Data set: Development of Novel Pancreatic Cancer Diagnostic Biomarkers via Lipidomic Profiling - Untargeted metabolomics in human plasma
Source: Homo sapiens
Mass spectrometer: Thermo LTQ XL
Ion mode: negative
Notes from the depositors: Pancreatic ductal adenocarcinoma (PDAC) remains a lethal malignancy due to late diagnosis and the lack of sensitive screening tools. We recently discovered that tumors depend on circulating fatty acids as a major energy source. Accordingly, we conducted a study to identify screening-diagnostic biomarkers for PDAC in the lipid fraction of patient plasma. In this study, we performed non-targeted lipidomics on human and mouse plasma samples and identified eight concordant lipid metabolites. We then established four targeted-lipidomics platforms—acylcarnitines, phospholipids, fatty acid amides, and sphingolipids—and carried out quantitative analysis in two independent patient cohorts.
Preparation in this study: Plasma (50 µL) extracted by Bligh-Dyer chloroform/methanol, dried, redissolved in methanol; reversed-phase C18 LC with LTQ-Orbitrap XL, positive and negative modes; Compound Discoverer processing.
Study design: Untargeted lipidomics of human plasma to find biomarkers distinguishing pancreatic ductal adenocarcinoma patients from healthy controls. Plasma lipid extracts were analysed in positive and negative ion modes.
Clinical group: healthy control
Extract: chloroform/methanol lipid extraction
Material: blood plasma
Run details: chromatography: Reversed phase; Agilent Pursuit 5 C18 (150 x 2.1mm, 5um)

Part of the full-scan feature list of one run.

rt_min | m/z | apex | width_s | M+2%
6.72 | 747.6 | 3.0e5 | 7 | 10
6.73 | 737.5 | 1.3e4 | 5 | -
6.73 | 395.4 | 1.2e4 | 5 | -
6.73 | 146.6 | 1.1e4 | 7 | -
6.73 | 367.4 | 1.0e4 | 4 | -
6.77 | 138.0 | 1.4e4 | 3 | -
6.80 | 850.6 | 6.9e4 | 9 | 14
6.86 | 773.6 | 1.7e4 | 4 | -
6.86 | 762.5 | 1.2e4 | 4 | -
6.86 | 425.4 | 1.1e4 | 4 | -
6.88 | 776.5 | 2.3e4 | 6 | -
6.88 | 187.1 | 2.1e4 | 16 | -
6.93 | 582.5 | 1.9e4 | 5 | -
6.96 | 826.6 | 9.8e4 | 7 | 13
7.10 | 802.6 | 1.5e5 | 13 | 13
7.16 | 250.1 | 1.4e5 | 34 | -
7.17 | 746.5 | 1.5e4 | 4 | -
7.20 | 251.1 | 1.8e4 | 32 | -
7.22 | 239.1 | 1.9e4 | 13 | -
7.24 | 173.1 | 5.6e4 | 10 | -
7.24 | 187.1 | 3.8e4 | 10 | -
7.24 | 201.1 | 3.4e4 | 8 | -
7.24 | 215.2 | 2.6e4 | 15 | -
7.25 | 229.2 | 3.1e4 | 14 | -
7.25 | 257.2 | 2.8e4 | 9 | -
7.25 | 138.0 | 2.2e4 | 8 | -
7.30 | 852.6 | 1.8e4 | 3 | -
7.36 | 772.5 | 3.1e4 | 4 | -
7.38 | 722.5 | 4.6e5 | 4 | 11
7.38 | 828.6 | 5.5e4 | 21 | -
7.38 | 764.5 | 4.5e4 | 4 | -
7.38 | 271.2 | 3.4e4 | 11 | -
7.38 | 257.2 | 3.1e4 | 13 | -
7.38 | 453.4 | 2.8e4 | 10 | -
7.38 | 369.3 | 2.6e4 | 9 | -
7.39 | 395.4 | 6.8e4 | 9 | -
7.39 | 409.4 | 5.7e4 | 9 | -
7.39 | 437.4 | 3.9e4 | 7 | -
7.39 | 285.2 | 3.9e4 | 10 | -
7.39 | 299.3 | 3.7e4 | 11 | -
7.39 | 439.4 | 2.7e4 | 7 | -
7.39 | 383.4 | 2.6e4 | 6 | -
7.44 | 748.5 | 3.8e5 | 7 | 12
7.44 | 423.4 | 4.8e4 | 10 | -
7.44 | 451.4 | 3.0e4 | 5 | -
7.45 | 113.0 | 7.2e5 | 8 | -
7.45 | 243.2 | 2.8e4 | 11 | -
7.46 | 313.3 | 3.4e4 | 13 | -
7.47 | 381.4 | 6.9e4 | 10 | -
7.49 | 698.5 | 1.1e5 | 5 | -
7.49 | 341.3 | 3.2e4 | 12 | -
7.49 | 344.0 | 3.1e4 | 7 | -
7.50 | 243.2 | 4.7e4 | 12 | -
7.50 | 187.1 | 3.8e4 | 16 | -
7.50 | 327.3 | 3.4e4 | 12 | -
7.50 | 355.3 | 3.3e4 | 12 | -
7.50 | 257.2 | 3.1e4 | 11 | -
7.58 | 812.6 | 1.4e4 | 4 | -
7.59 | 187.1 | 3.4e4 | 11 | -
7.59 | 201.1 | 3.1e4 | 9 | -
7.59 | 138.0 | 2.1e4 | 8 | -
7.60 | 775.6 | 5.0e4 | 7 | -
7.67 | 778.6 | 1.8e4 | 6 | -
7.69 | 878.6 | 2.3e4 | 7 | -
7.75 | 806.6 | 1.4e4 | 10 | -
7.82 | 804.6 | 1.1e5 | 11 | -
7.93 | 239.1 | 1.9e4 | 30 | -
7.95 | 854.6 | 5.2e4 | 8 | -
7.99 | 250.1 | 1.3e5 | 69 | -
8.10 | 830.6 | 1.1e5 | 15 | 13
8.10 | 91.0 | 2.4e4 | 45 | -
8.26 | 173.1 | 8.6e4 | 7 | -
8.26 | 201.1 | 4.6e4 | 8 | -
8.27 | 243.2 | 3.3e4 | 12 | -
8.31 | 173.1 | 1.0e5 | 16 | -
8.31 | 243.2 | 4.5e4 | 22 | -
8.31 | 215.2 | 4.2e4 | 8 | -
8.31 | 181.0 | 1.9e4 | 6 | -
8.31 | 341.3 | 1.9e4 | 11 | -
8.44 | 750.5 | 3.0e4 | 7 | -
8.44 | 251.1 | 1.7e4 | 8 | -
8.45 | 239.1 | 1.9e4 | 12 | -
8.49 | 856.6 | 4.9e4 | 12 | -
8.60 | 131.1 | 2.6e4 | 49 | -
8.62 | 201.1 | 5.7e4 | 24 | -
8.72 | 173.1 | 1.3e5 | 26 | -
8.72 | 187.1 | 8.8e4 | 38 | -
8.72 | 201.1 | 6.9e4 | 6 | -
8.72 | 159.1 | 5.8e4 | 46 | -
8.72 | 215.2 | 5.4e4 | 38 | -
8.72 | 145.1 | 5.1e4 | 48 | -
8.72 | 181.0 | 3.4e4 | 17 | -
8.72 | 138.0 | 3.4e4 | 127 | -
8.72 | 327.3 | 2.9e4 | 46 | -
8.72 | 293.2 | 2.5e4 | 48 | -
8.72 | 103.0 | 2.5e4 | 11 | -
8.72 | 341.3 | 2.3e4 | 13 | -
8.82 | 803.6 | 4.3e4 | 10 | -
8.82 | 91.0 | 2.1e4 | 23 | -
9.01 | 832.6 | 4.2e4 | 16 | -
9.01 | 829.6 | 2.2e4 | 19 | -
9.02 | 239.1 | 1.8e4 | 24 | -
9.06 | 833.6 | 2.1e4 | 12 | -
9.12 | 855.7 | 3.5e4 | 14 | -
9.20 | 638.6 | 2.1e4 | 4 | -
9.22 | 201.1 | 5.1e4 | 11 | -
9.32 | 173.1 | 1.2e5 | 6 | -
9.32 | 201.1 | 6.6e4 | 7 | -
9.32 | 243.2 | 5.5e4 | 20 | -
9.32 | 215.2 | 5.2e4 | 11 | -
9.32 | 341.3 | 2.3e4 | 18 | -
9.41 | 173.1 | 1.2e5 | 4 | -
9.41 | 201.1 | 6.9e4 | 5 | -
9.41 | 215.2 | 5.2e4 | 10 | -
9.45 | 130.0 | 2.0e4 | 8 | -
9.50 | 173.1 | 1.2e5 | 6 | -
9.50 | 201.1 | 6.9e4 | 6 | -
9.50 | 690.6 | 2.2e4 | 4 | -
9.56 | 201.1 | 5.9e4 | 3 | -
9.69 | 201.1 | 6.1e4 | 12 | -
9.71 | 215.2 | 4.8e4 | 8 | -
9.77 | 175.0 | 2.1e4 | 5 | -
9.82 | 173.1 | 1.1e5 | 45 | -
9.82 | 229.2 | 6.6e4 | 66 | -
9.82 | 201.1 | 6.5e4 | 11 | -
9.82 | 243.2 | 5.8e4 | 35 | -
9.83 | 215.2 | 5.3e4 | 7 | -
9.83 | 285.2 | 4.3e4 | 66 | -
9.92 | 187.1 | 3.8e4 | 65 | -
9.93 | 169.0 | 2.4e4 | 32 | -
10.04 | 201.1 | 5.9e4 | 6 | -
10.08 | 113.0 | 3.1e5 | 64 | -
10.08 | 201.1 | 6.8e4 | 12 | -
10.08 | 181.0 | 6.0e4 | 59 | -
10.08 | 257.2 | 5.6e4 | 65 | -
10.08 | 249.0 | 4.3e4 | 34 | -
10.08 | 130.0 | 3.8e4 | 31 | -
10.08 | 313.3 | 3.2e4 | 68 | -
10.08 | 293.2 | 2.9e4 | 65 | -
10.08 | 341.3 | 2.3e4 | 44 | -
10.09 | 215.2 | 5.3e4 | 13 | -
10.13 | 175.0 | 2.9e4 | 24 | -
10.15 | 243.2 | 5.2e4 | 4 | -
10.15 | 103.0 | 4.7e4 | 58 | -
10.15 | 139.0 | 2.6e4 | 51 | -
10.19 | 271.2 | 4.5e4 | 66 | -
10.19 | 327.3 | 3.1e4 | 67 | -
10.31 | 832.7 | 1.8e4 | 10 | -
10.35 | 857.7 | 5.5e4 | 16 | -
10.35 | 831.7 | 3.9e4 | 15 | -
10.35 | 239.1 | 1.5e4 | 12 | -
10.38 | 251.1 | 1.1e4 | 8 | -
10.39 | 858.7 | 2.9e4 | 15 | -
10.46 | 91.0 | 2.4e4 | 15 | -
10.58 | 327.3 | 2.4e4 | 21 | -
10.62 | 201.1 | 5.8e4 | 6 | -
10.62 | 293.2 | 2.5e4 | 18 | -
10.62 | 341.3 | 2.4e4 | 9 | -
10.77 | 666.6 | 5.3e4 | 12 | -
10.77 | 169.0 | 2.4e4 | 43 | -
10.85 | 692.6 | 5.0e4 | 14 | -
10.85 | 656.6 | 4.7e4 | 14 | -
10.89 | 682.6 | 5.7e4 | 13 | -
11.00 | 201.1 | 5.9e4 | 39 | -
11.00 | 243.2 | 5.1e4 | 24 | -
11.00 | 139.0 | 2.8e4 | 22 | -
11.00 | 293.2 | 2.8e4 | 50 | -
11.18 | 682.6 | 5.2e4 | 10 | -
11.18 | 692.6 | 2.5e4 | 5 | -
11.32 | 201.1 | 5.8e4 | 4 | -
11.32 | 215.2 | 4.7e4 | 55 | -
11.37 | 187.1 | 7.1e4 | 153 | -
11.37 | 215.2 | 4.7e4 | 3 | -
11.42 | 201.1 | 6.3e4 | 12 | -
11.42 | 243.2 | 5.5e4 | 19 | -
11.42 | 271.2 | 4.6e4 | 148 | -
11.42 | 299.3 | 4.4e4 | 151 | -
11.42 | 313.3 | 3.3e4 | 120 | -
11.42 | 327.3 | 3.1e4 | 49 | -
11.85 | 680.6 | 3.4e4 | 9 | -
11.87 | 670.6 | 7.7e4 | 12 | -
11.90 | 249.0 | 6.5e4 | 50 | -
11.90 | 238.9 | 3.1e4 | 36 | -
12.10 | 105.0 | 2.6e4 | 28 | -
12.16 | 130.0 | 6.1e4 | 46 | -
12.21 | 139.0 | 3.9e4 | 55 | -
12.29 | 243.2 | 5.5e4 | 50 | -
12.29 | 341.3 | 2.4e4 | 17 | -
12.34 | 201.1 | 6.2e4 | 50 | -
12.34 | 215.2 | 4.9e4 | 63 | -
12.34 | 293.2 | 3.0e4 | 50 | -
12.35 | 257.2 | 5.6e4 | 146 | -
12.35 | 243.2 | 5.2e4 | 11 | -
12.35 | 327.3 | 3.1e4 | 52 | -
12.36 | 187.1 | 4.1e4 | 144 | -
12.37 | 285.2 | 4.4e4 | 146 | -
12.39 | 229.2 | 6.8e4 | 151 | -
12.39 | 159.1 | 3.9e4 | 136 | -
12.40 | 173.1 | 1.0e5 | 375 | -
12.40 | 201.1 | 5.8e4 | 3 | -
